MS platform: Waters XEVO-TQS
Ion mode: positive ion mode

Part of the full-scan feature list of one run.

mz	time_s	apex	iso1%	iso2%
184.755	133	4.6e7	-	-
184.692	133	4.3e7	-	-
184.629	133	3.7e7	-	-
185.448	133	3.1e7	25	-
184.566	133	2.6e7	-	-
85.094	133	1.4e7	-	-
186.141	133	1.0e7	-	-
186.267	133	1.0e7	-	-
186.078	133	9.5e6	-	-
186.330	133	8.4e6	-	-
186.204	133	7.7e6	-	-
167.294	133	7.7e6	-	-
167.105	133	7.3e6	-	-
166.790	133	6.7e6	-	-
167.042	133	6.4e6	-	-
166.916	133	5.8e6	-	-
96.000	133	5.8e6	-	-
186.393	133	5.7e6	-	-
166.727	133	5.4e6	-	-
188.474	133	5.0e6	-	-
171.454	135	4.0e7	22	-
132.940	135	3.2e7	-	-
170.509	135	2.9e7	-	-
153.048	135	2.3e7	-	-
152.859	135	2.3e7	-	-
153.300	135	2.2e7	-	-
153.174	135	2.1e7	-	-
152.922	135	2.1e7	-	-
114.218	135	1.9e7	-	-
177.506	135	1.6e7	-	-
152.607	135	1.6e7	-	-
123.043	135	1.5e7	-	-
122.980	135	1.5e7	-	-
123.169	135	1.5e7	-	-
123.232	135	1.5e7	-	-
122.854	135	1.4e7	-	-
85.220	135	1.4e7	-	-
123.295	135	1.4e7	-	-
122.728	135	1.4e7	-	-
85.283	135	1.3e7	-	-
